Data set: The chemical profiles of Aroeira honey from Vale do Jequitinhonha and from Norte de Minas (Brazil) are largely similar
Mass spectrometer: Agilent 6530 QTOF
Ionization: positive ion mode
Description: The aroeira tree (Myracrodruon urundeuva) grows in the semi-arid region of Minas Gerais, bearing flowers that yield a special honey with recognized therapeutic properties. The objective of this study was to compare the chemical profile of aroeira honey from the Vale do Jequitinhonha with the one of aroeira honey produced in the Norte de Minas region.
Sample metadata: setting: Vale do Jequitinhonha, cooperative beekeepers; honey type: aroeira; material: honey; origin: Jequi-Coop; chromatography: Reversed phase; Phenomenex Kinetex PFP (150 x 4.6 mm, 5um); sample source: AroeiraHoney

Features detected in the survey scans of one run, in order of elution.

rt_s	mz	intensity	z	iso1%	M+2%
640	235.045	2.2e3	-	-	-
640	189.052	1.7e3	-	-	-
640	429.239	1.0e3	-	-	-
640	133.100	1.3e3	-	-	-
640	170.997	1.1e3	-	-	-
640	150.091	9.6e2	-	-	-
641	371.127	1.8e3	-	-	-
641	517.227	1.4e3	-	-	-
641	306.181	1.1e3	-	-	-
642	329.172	2.8e3	-	-	-
642	315.158	2.5e3	-	-	-
642	303.146	2.2e3	-	-	-
642	201.123	1.6e3	-	-	-
642	271.086	1.1e3	-	-	-
642	353.305	1.1e3	-	-	-
642	363.111	1.0e3	-	-	-
642	579.294	9.4e2	-	-	-
642	237.111	9.2e2	-	-	-
642	297.240	3.5e3	-	-	-
642	279.159	1.9e3	-	-	-
642	261.045	1.2e3	-	-	-
643	263.092	1.3e3	-	-	-
643	289.126	1.2e3	-	-	-
643	105.032	1.2e3	-	-	-
643	151.112	9.7e2	-	-	-
643	268.062	9.5e2	-	-	-
643	393.298	2.1e3	-	-	-
643	564.359	1.4e3	-	-	-
643	273.221	1.1e3	-	-	-
644	455.182	3.0e3	1	36	-
644	174.093	2.2e3	-	-	-
644	383.125	1.8e3	-	-	-
644	547.332	1.1e3	-	-	-
644	441.298	1.0e3	-	-	-
644	103.053	9.2e2	-	-	-
644	431.101	4.0e3	1	38	-
644	109.066	3.6e3	-	-	-
644	314.130	3.0e3	-	-	-
644	179.069	2.4e3	-	-	-
644	161.061	2.4e3	-	-	-
644	369.146	2.3e3	-	-	-
644	123.080	1.7e3	-	-	-
644	134.071	1.6e3	-	-	-
644	333.005	1.5e3	-	-	-
644	257.024	1.0e3	-	-	-
644	114.066	1.0e3	-	-	-
644	292.986	9.7e2	-	-	-
645	281.035	4.0e3	1	16	-
645	151.076	3.1e3	-	-	-
645	265.055	2.4e3	-	-	-
645	135.080	2.1e3	-	-	-
645	261.126	1.6e3	-	-	-
645	190.050	1.4e3	-	-	-
645	221.108	1.2e3	-	-	-
645	118.042	1.2e3	-	-	-
645	350.113	1.2e3	-	-	-
645	453.083	1.1e3	-	-	-
645	348.083	1.0e3	-	-	-
645	138.064	9.5e2	-	-	-
645	324.135	9.4e2	-	-	-
645	110.070	1.2e3	-	-	-
645	163.039	1.2e3	-	-	-
645	111.090	1.0e3	-	-	-
645	223.062	9.7e2	-	-	-
646	105.070	3.8e3	-	-	-
646	179.143	2.7e3	-	-	-
646	107.050	1.1e3	-	-	-
646	148.076	2.7e3	-	-	-
646	211.028	1.1e3	-	-	-
646	126.948	1.1e3	-	-	-
647	283.108	4.0e3	-	-	-
647	335.098	2.6e3	-	-	-
647	189.065	2.5e3	-	-	-
647	158.060	2.2e3	-	-	-
647	285.128	1.2e3	-	-	-
647	583.292	1.2e3	-	-	-
647	176.070	1.5e3	-	-	-
647	223.093	1.2e3	-	-	-
648	118.065	2.6e3	-	-	-
648	401.154	1.4e3	-	-	-
648	318.162	1.3e3	-	-	-
648	280.097	1.1e3	-	-	-
648	204.979	1.1e3	-	-	-
648	346.127	1.0e3	-	-	-
648	363.132	2.4e3	-	-	-
648	371.128	1.4e3	-	-	-
648	137.964	1.4e3	-	-	-
648	260.022	1.2e3	-	-	-
648	122.126	1.1e3	-	-	-
649	145.076	2.6e3	-	-	-
649	261.122	1.5e3	-	-	-
649	137.098	1.4e3	-	-	-
649	114.094	1.4e3	-	-	-
649	317.118	1.2e3	-	-	-
649	339.142	1.2e3	-	-	-
649	315.153	1.1e3	-	-	-
649	279.123	1.0e3	-	-	-
649	287.113	1.0e3	-	-	-
649	305.156	9.8e2	-	-	-
649	240.942	2.6e3	-	-	-
649	265.026	1.3e3	-	-	-
649	109.029	1.2e3	-	-	-
650	267.116	1.5e3	-	-	-
650	308.092	1.1e3	-	-	-
650	245.079	1.4e3	-	-	-
650	353.150	1.2e3	-	-	-
650	109.072	1.2e3	-	-	-
650	194.861	9.6e2	-	-	-
651	150.091	2.8e3	-	-	-
651	111.081	2.2e3	-	-	-
651	348.122	1.6e3	-	-	-
651	159.084	1.3e3	-	-	-
651	119.086	1.2e3	-	-	-
651	260.088	1.2e3	-	-	-
651	271.116	1.8e3	-	-	-
651	177.127	1.7e3	-	-	-
651	139.075	1.4e3	-	-	-
651	187.112	1.3e3	-	-	-
651	138.101	1.0e3	-	-	-
652	347.204	3.3e3	-	-	-
652	371.165	1.4e3	-	-	-
652	307.082	1.3e3	-	-	-
652	365.109	1.2e3	-	-	-
652	114.091	1.1e3	-	-	-
652	163.113	1.4e3	-	-	-
652	127.037	1.0e3	-	-	-
653	441.802	1.4e3	-	-	-
653	121.104	1.0e3	-	-	-
653	265.022	1.5e3	-	-	-
653	127.073	1.2e3	-	-	-
653	110.070	1.0e3	-	-	-
654	311.139	1.2e3	-	-	-
654	268.066	1.1e3	-	-	-
654	213.047	1.0e3	-	-	-
654	372.217	1.0e3	-	-	-
654	143.061	9.9e2	-	-	-
655	365.118	3.2e3	-	-	-
655	195.100	1.4e3	-	-	-
655	325.215	1.3e3	-	-	-
655	167.105	1.1e3	-	-	-
655	349.183	9.8e2	-	-	-
655	439.187	2.5e3	-	-	-
655	175.005	2.1e3	-	-	-
655	215.125	1.4e3	-	-	-
655	217.108	1.3e3	-	-	-
655	363.116	1.2e3	-	-	-
655	234.149	1.1e3	-	-	-
656	241.105	1.8e3	-	-	-
656	109.072	1.5e3	-	-	-
656	186.149	1.5e3	-	-	-
656	139.112	1.1e3	-	-	-
656	170.996	1.0e3	-	-	-
656	257.068	1.0e3	-	-	-
656	253.105	1.8e3	-	-	-
656	363.169	1.3e3	-	-	-
656	269.069	1.0e3	-	-	-
656	241.141	9.8e2	-	-	-
656	348.208	9.7e2	-	-	-
657	149.062	2.2e3	-	-	-
657	141.958	1.4e3	-	-	-
657	504.299	1.3e3	-	-	-
657	348.086	1.2e3	-	-	-
657	207.033	1.0e3	-	-	-
657	409.089	9.8e2	-	-	-
657	128.951	2.4e3	-	-	-
657	193.050	1.4e3	-	-	-
657	326.149	1.2e3	-	-	-
657	122.055	1.1e3	-	-	-
657	198.126	9.9e2	-	-	-
658	349.099	3.1e3	-	-	-
658	427.100	1.8e3	-	-	-
658	399.147	1.4e3	-	-	-
658	217.049	1.1e3	-	-	-
658	267.110	1.0e3	-	-	-
658	382.149	1.0e3	-	-	-
659	318.165	2.6e3	2	26	-
659	293.129	2.5e3	-	-	-
659	385.148	2.4e3	-	-	-
659	363.166	1.3e3	-	-	-
659	344.136	1.3e3	-	-	-
659	111.089	1.2e3	-	-	-
659	257.100	1.1e3	-	-	-
659	387.163	9.5e2	-	-	-
659	360.181	9.3e2	-	-	-
659	233.118	1.7e3	-	-	-
659	283.116	1.5e3	-	-	-
659	282.113	1.5e3	-	-	-
659	204.103	1.4e3	-	-	-
659	175.113	1.3e3	-	-	-
659	147.079	1.1e3	-	-	-
659	353.156	1.1e3	-	-	-
659	104.107	1.0e3	-	-	-
660	325.104	2.9e3	-	-	-
660	245.118	2.2e3	-	-	-
660	376.084	1.7e3	-	-	-
660	205.087	1.4e3	-	-	-
660	133.064	1.2e3	-	-	-
660	264.127	1.1e3	-	-	-
660	239.126	1.1e3	-	-	-
660	217.118	1.1e3	-	-	-
